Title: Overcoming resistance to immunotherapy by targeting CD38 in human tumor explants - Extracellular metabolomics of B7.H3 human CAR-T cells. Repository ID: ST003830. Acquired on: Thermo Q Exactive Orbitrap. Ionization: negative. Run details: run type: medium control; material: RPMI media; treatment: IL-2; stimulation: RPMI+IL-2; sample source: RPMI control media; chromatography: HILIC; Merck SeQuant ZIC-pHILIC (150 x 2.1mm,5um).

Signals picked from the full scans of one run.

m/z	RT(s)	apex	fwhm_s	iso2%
330.063	432	5.0e5	13	-
115.076	432	3.7e5	16	-
200.020	432	2.6e5	7	-
283.118	433	9.9e5	13	-
289.056	433	7.4e5	13	-
205.035	433	5.9e5	9	-
339.104	433	3.5e5	9	-
301.041	433	3.2e5	8	-
158.046	433	3.2e5	8	-
256.236	433	2.3e5	76	-
277.024	433	2.1e5	6	-
159.066	435	1.8e6	8	-
427.133	435	3.7e5	7	-
157.123	435	3.1e5	88	-
121.082	435	2.9e5	9	-
190.009	435	2.3e5	14	-
149.994	435	1.9e5	74	-
304.067	436	1.5e6	10	-
99.009	436	1.3e6	15	-
254.015	436	1.1e6	14	-
245.030	436	1.0e6	16	-
127.004	436	7.6e5	20	-
186.077	436	5.6e5	13	-
197.045	436	2.6e5	9	-
158.082	436	2.3e5	16	-
116.104	436	2.2e5	10	-
161.009	437	1.7e6	9	-
170.997	437	1.7e6	9	-
229.035	437	1.2e6	10	-
319.067	437	1.2e6	13	-
214.021	437	8.7e5	8	-
173.056	437	3.3e5	12	-
208.059	437	3.1e5	12	-
187.097	437	3.0e5	20	-
108.020	437	2.9e5	9	-
369.046	437	2.7e5	12	-
280.069	437	1.9e5	9	-
148.043	438	9.0e5	35	-
152.023	438	4.5e5	9	-
114.051	438	4.2e5	10	-
236.004	438	3.5e5	10	-
141.019	438	2.6e5	14	-
308.098	438	2.5e5	16	-
115.053	438	2.3e5	5	-
440.093	438	2.1e5	10	-
371.094	438	2.1e5	12	-
278.938	439	3.9e5	8	-
86.025	439	3.1e5	13	-
170.045	440	5.6e5	16	-
145.050	440	3.2e5	12	-
266.029	440	3.0e5	9	-
217.835	440	2.6e5	8	-
241.035	440	2.5e5	30	-
116.068	440	2.4e5	8	-
316.739	440	2.2e5	7	-
318.932	440	2.1e5	8	-
166.054	441	1.6e6	81	-
263.040	441	8.2e5	16	-
215.837	441	5.0e5	9	-
239.140	441	2.5e5	50	-
343.053	441	2.2e5	7	-
391.032	443	5.4e5	8	-
156.078	443	3.8e5	13	-
251.003	443	3.4e5	12	-
361.077	443	3.3e5	24	-
293.996	444	1.2e6	13	-
391.088	444	4.5e5	25	-
371.974	445	8.3e5	14	-
390.981	446	3.3e5	17	-
219.175	446	2.7e5	81	-
450.948	446	2.1e5	15	-
182.045	447	2.7e5	14	-
351.074	450	8.0e5	14	-
461.074	451	5.3e5	17	-
187.108	451	4.0e5	13	-
201.004	451	3.6e5	14	-
350.078	451	2.6e5	16	-
331.091	451	2.0e5	10	-
465.105	452	2.7e5	8	-
219.050	452	2.7e5	18	-
255.062	452	2.6e5	13	-
162.056	452	2.3e5	81	-
287.040	453	5.4e5	20	-
247.045	453	3.8e5	58	-
340.052	453	3.7e5	16	-
180.077	453	3.6e5	14	-
239.019	453	3.4e5	33	-
265.056	454	1.9e6	14	-
277.056	454	1.7e6	17	-
420.119	454	8.0e5	9	-
453.088	454	6.7e5	17	-
574.118	454	5.7e5	17	-
218.022	454	5.6e5	16	-
311.115	454	4.9e5	8	-
242.040	454	4.8e5	20	-
258.920	454	4.6e5	36	-
185.056	454	4.0e5	14	-
469.083	454	3.8e5	18	-
286.555	454	2.5e5	20	-
405.131	454	2.5e5	8	-
